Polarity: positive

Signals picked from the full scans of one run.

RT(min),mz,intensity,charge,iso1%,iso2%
16.24,357.254,3.2e1,-,-,-
16.24,240.233,3.1e1,-,-,-
16.24,616.409,2.4e1,-,-,-
16.24,708.487,2.2e1,-,-,-
16.24,198.186,1.7e1,-,-,-
16.24,624.624,4.3e1,-,-,-
16.24,553.553,3.2e1,-,-,-
16.24,635.630,2.7e1,-,-,-
16.24,547.502,2.0e1,-,-,-
16.24,495.456,1.8e1,-,-,-
16.24,528.549,1.7e1,-,-,-
16.25,605.576,4.4e1,-,-,-
16.25,621.600,3.7e1,-,-,-
16.25,678.687,3.6e1,-,-,-
16.25,700.671,2.8e1,-,-,-
16.25,643.582,2.4e1,-,-,-
16.25,145.957,2.2e1,-,-,-
16.26,590.557,6.2e1,-,-,-
16.26,588.544,4.6e1,-,-,-
16.26,632.596,4.1e1,-,-,-
16.26,645.588,2.9e1,-,-,-
16.26,525.523,2.7e1,-,-,-
16.26,675.639,2.3e1,-,-,-
16.27,576.540,5.5e1,-,-,-
16.27,596.597,5.4e1,-,-,-
16.27,524.518,4.5e1,-,-,-
16.27,571.480,1.8e1,-,-,-
16.27,498.510,1.7e1,-,-,-
16.28,648.634,7.1e1,-,-,-
16.28,634.614,5.6e1,-,-,-
16.28,102.127,2.4e1,-,-,-
16.28,243.883,2.3e1,-,-,-
16.28,514.523,2.1e1,-,-,-
16.29,582.590,5.8e1,-,-,-
16.29,602.560,4.7e1,-,-,-
16.29,595.581,4.2e1,-,-,-
16.29,651.644,3.3e1,-,-,-
16.29,637.636,2.8e1,-,-,-
16.29,647.611,2.6e1,-,-,-
16.29,539.539,2.5e1,-,-,-
16.29,371.284,1.9e1,-,-,-
16.29,495.329,1.8e1,-,-,-
16.29,566.549,7.3e1,-,-,-
16.29,642.206,6.6e1,1,43,-
16.29,568.570,5.8e1,-,-,-
16.29,646.617,5.0e1,-,-,-
16.29,572.521,2.0e1,-,-,-
16.29,658.214,1.8e1,-,-,-
16.30,628.193,8.4e1,1,59,-
16.30,635.140,6.6e1,-,-,-
16.30,565.539,5.0e1,-,-,-
16.30,676.653,3.9e1,-,-,-
16.30,617.558,3.0e1,-,-,-
16.30,339.341,2.4e1,-,-,-
16.31,619.581,4.7e1,-,-,-
16.31,526.522,4.1e1,-,-,-
16.31,688.665,2.8e1,-,-,-
16.31,384.343,1.8e1,-,-,-
16.32,540.546,4.4e1,-,-,-
16.32,700.635,2.9e1,-,-,-
16.32,521.477,2.5e1,-,-,-
16.32,597.621,2.5e1,-,-,-
16.32,434.325,2.0e1,-,-,-
16.32,747.547,1.9e1,-,-,-
16.33,338.341,8.5e1,-,-,-
16.33,604.564,5.8e1,-,-,-
16.33,671.631,2.7e1,-,-,-
16.33,445.320,2.5e1,-,-,-
16.33,587.530,1.9e1,-,-,-
16.34,552.538,6.1e1,1,48,-
16.34,581.576,4.3e1,-,-,-
16.34,569.573,3.5e1,-,-,-
16.34,546.491,3.4e1,-,-,-
16.34,692.694,3.1e1,-,-,-
16.34,508.464,2.7e1,-,-,-
16.34,635.620,2.7e1,-,-,-
16.34,686.637,2.6e1,-,-,-
16.34,170.094,1.6e1,-,-,-
16.35,337.326,4.3e1,-,-,-
16.35,638.654,4.1e1,-,-,-
16.35,468.425,2.5e1,-,-,-
16.35,509.480,2.1e1,-,-,-
16.35,564.540,6.5e1,-,-,-
16.35,632.603,5.7e1,-,-,-
16.35,664.656,5.5e1,-,-,-
16.35,606.281,4.3e1,-,-,-
16.35,565.545,4.2e1,-,-,-
16.35,677.682,2.0e1,-,-,-
16.35,273.171,1.9e1,-,-,-
16.36,622.618,6.9e1,-,-,-
16.36,568.578,5.7e1,-,-,-
16.36,583.582,3.3e1,-,-,-
16.37,139.989,3.8e1,-,-,-
16.37,663.481,3.3e1,-,-,-
16.37,496.473,3.0e1,-,-,-
16.37,629.559,2.6e1,-,-,-
16.37,700.630,2.5e1,-,-,-
16.37,584.483,2.0e1,-,-,-
16.37,217.110,1.8e1,-,-,-
16.37,339.347,1.8e1,-,-,-
16.38,624.613,6.6e1,-,-,-
16.38,552.544,5.4e1,-,-,-
16.38,593.567,5.2e1,-,-,-
16.38,644.604,4.7e1,-,-,-
16.38,595.589,3.5e1,-,-,-
16.38,702.670,3.1e1,-,-,-
16.38,531.391,3.0e1,-,-,-
16.39,588.539,4.7e1,-,-,-
16.39,649.635,2.7e1,-,-,-
16.40,144.983,8.6e1,-,-,-
16.40,608.597,6.1e1,-,-,-
16.40,579.556,5.0e1,-,-,-
16.40,621.601,4.1e1,-,-,-
16.40,658.629,3.5e1,-,-,-
16.40,603.557,3.3e1,-,-,-
16.40,635.612,2.9e1,-,-,-
16.40,512.505,2.9e1,-,-,-
16.40,673.611,2.5e1,-,-,-
16.40,584.612,1.9e1,-,-,-
16.40,112.086,1.8e1,-,-,-
16.40,530.448,1.8e1,-,-,-
16.40,566.556,6.7e1,-,-,-
16.40,550.522,5.3e1,-,-,-
16.40,591.548,4.1e1,-,-,-
16.40,522.499,3.8e1,-,-,-
16.40,313.228,3.8e1,-,-,-
16.40,401.289,3.3e1,-,-,-
16.40,539.527,2.6e1,-,-,-
16.40,716.699,2.0e1,-,-,-
16.41,592.576,7.2e1,-,-,-
16.41,610.615,5.4e1,-,-,-
16.41,567.560,4.3e1,-,-,-
16.41,385.290,3.1e1,-,-,-
16.41,547.496,2.6e1,-,-,-
16.41,341.270,2.0e1,-,-,-
16.41,693.689,1.7e1,-,-,-
16.42,594.589,6.7e1,-,-,-
16.42,662.638,3.7e1,-,-,-
16.42,688.654,3.7e1,1,58,-
16.42,548.517,3.4e1,-,-,-
16.42,587.510,3.0e1,-,-,-
16.42,561.507,2.5e1,-,-,-
16.42,525.528,2.3e1,-,-,-
16.42,597.511,2.0e1,-,-,-
16.42,882.607,1.9e1,-,-,-
16.43,594.584,7.4e1,-,-,-
16.43,623.619,3.0e1,-,-,-
16.43,656.561,2.8e1,-,-,-
16.43,520.477,2.6e1,-,-,-
16.43,535.489,2.0e1,-,-,-
16.43,521.479,1.8e1,-,-,-
16.43,145.953,1.4e1,-,-,-
16.44,536.514,4.2e1,-,-,-
16.44,524.512,3.8e1,-,-,-
16.44,639.644,2.8e1,-,-,-
16.44,573.500,2.4e1,-,-,-
16.45,580.571,8.2e1,-,-,-
16.45,510.498,2.9e1,-,-,-
16.45,670.617,2.4e1,-,-,-
16.45,143.963,2.0e1,-,-,-
16.45,391.272,1.9e1,-,-,-
16.45,514.517,1.4e1,-,-,-
16.46,638.654,4.5e1,-,-,-
16.46,623.632,4.3e1,-,-,-
16.46,563.524,2.9e1,-,-,-
16.46,647.608,2.5e1,-,-,-
16.46,555.554,2.2e1,-,-,-
16.46,146.980,4.1e1,-,-,-
16.46,577.551,3.6e1,-,-,-
16.46,642.571,3.3e1,-,-,-
16.46,677.668,2.8e1,-,-,-
16.46,380.336,2.1e1,-,-,-
16.46,668.599,1.8e1,-,-,-
16.47,336.319,5.2e1,-,-,-
16.47,607.582,5.0e1,-,-,-
16.47,630.592,4.7e1,-,-,-
16.47,662.649,4.6e1,-,-,-
16.47,646.615,4.3e1,-,-,-
16.47,788.609,2.7e1,-,-,-
16.47,482.389,1.5e1,-,-,-
16.47,665.443,1.4e1,-,-,-
16.48,650.639,4.5e1,-,-,-
16.48,102.126,2.9e1,-,-,-
16.48,704.668,2.8e1,-,-,-
16.49,604.565,5.6e1,-,-,-
16.49,550.527,5.5e1,-,-,-
16.49,624.627,4.6e1,-,-,-
16.49,567.551,3.5e1,-,-,-
16.49,674.641,3.3e1,-,-,-
16.49,498.487,2.3e1,-,-,-
16.49,706.693,2.1e1,-,-,-
16.50,146.984,4.2e1,-,-,-
16.50,401.292,3.7e1,-,-,-
16.50,704.682,3.2e1,-,-,-
16.50,549.502,2.7e1,-,-,-
16.50,750.534,2.4e1,-,-,-
16.50,506.459,2.3e1,-,-,-
16.50,487.349,2.2e1,-,-,-
16.50,532.474,2.0e1,-,-,-
16.51,581.567,4.2e1,-,-,-
